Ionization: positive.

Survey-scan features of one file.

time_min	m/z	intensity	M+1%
16.52	638.226	4.9e1	-
16.52	618.610	4.1e1	-
16.52	616.576	3.4e1	-
16.52	522.505	3.2e1	-
16.52	385.304	2.4e1	-
16.52	686.674	1.8e1	-
16.52	503.428	1.7e1	-
16.52	647.646	1.6e1	-
16.53	548.522	4.2e1	-
16.53	663.478	3.9e1	-
16.53	602.565	3.2e1	-
16.53	510.515	2.8e1	-
16.53	616.149	2.6e1	-
16.53	553.554	2.4e1	-
16.53	633.638	2.0e1	-
16.53	637.666	1.8e1	-
16.53	544.486	1.7e1	-
16.54	578.578	5.5e1	-
16.54	582.599	4.7e1	-
16.54	520.483	2.1e1	-
16.54	600.564	1.9e1	-
16.54	563.544	1.9e1	-
16.55	538.540	3.8e1	-
16.55	638.656	3.2e1	-
16.55	588.551	3.2e1	-
16.55	399.315	3.0e1	-
16.55	512.519	2.9e1	-
16.55	526.553	2.9e1	-
16.55	704.715	2.1e1	-
16.55	632.130	1.9e1	-
16.56	564.551	4.7e1	-
16.56	568.589	3.8e1	-
16.56	313.237	2.9e1	-
16.56	640.219	2.8e1	-
16.56	646.640	2.7e1	-
16.56	593.600	2.5e1	-
16.56	561.524	2.1e1	-
16.56	627.545	2.1e1	-
16.57	443.340	3.2e1	-
16.57	621.624	2.7e1	-
16.57	702.695	1.8e1	-
16.57	424.376	1.8e1	-
16.57	719.567	1.6e1	-
16.57	566.568	6.2e1	52
16.57	582.496	3.9e1	-
16.57	660.650	3.3e1	-
16.57	639.229	3.0e1	-
16.57	642.599	2.9e1	-
16.57	560.522	2.3e1	-
16.57	597.504	1.7e1	-
16.58	620.612	5.4e1	-
16.58	596.618	3.7e1	53
16.58	630.600	2.9e1	-
16.58	623.634	2.6e1	-
16.58	601.544	2.4e1	-
16.58	649.650	2.2e1	-
16.58	519.476	1.6e1	-
16.59	578.568	5.0e1	-
16.59	665.680	1.8e1	-
16.59	489.342	1.6e1	-
16.60	182.195	3.6e1	-
16.60	609.608	2.8e1	-
16.60	510.504	2.8e1	-
16.60	583.610	2.7e1	-
16.60	676.686	2.4e1	-
16.60	473.343	2.0e1	-
16.60	341.279	2.0e1	-
16.61	357.273	3.8e1	-
16.61	526.542	3.1e1	-
16.61	607.616	2.3e1	-
16.61	385.296	2.3e1	-
16.61	139.988	1.9e1	-
16.61	359.240	1.6e1	-
16.61	617.157	1.5e1	-
16.62	144.985	6.8e1	-
16.62	636.646	4.7e1	-
16.62	648.653	3.5e1	-
16.62	570.471	2.4e1	-
16.62	575.542	1.7e1	-
16.62	552.555	4.5e1	-
16.62	554.565	3.8e1	-
16.62	632.618	3.7e1	49
16.62	487.380	3.2e1	-
16.62	480.433	3.0e1	-
16.62	450.416	2.7e1	-
16.62	581.581	2.2e1	-
16.62	535.491	1.9e1	-
16.62	541.560	1.7e1	-
16.62	651.672	1.6e1	-
16.63	622.628	4.8e1	-
16.63	401.292	4.1e1	-
16.63	327.255	1.9e1	-
16.63	464.436	1.8e1	-
16.63	663.663	1.7e1	-
16.64	357.265	3.8e1	-
16.64	579.575	3.0e1	-
16.64	649.661	2.3e1	-
16.64	609.629	2.0e1	-
16.65	590.575	4.2e1	-
16.65	618.608	3.6e1	-
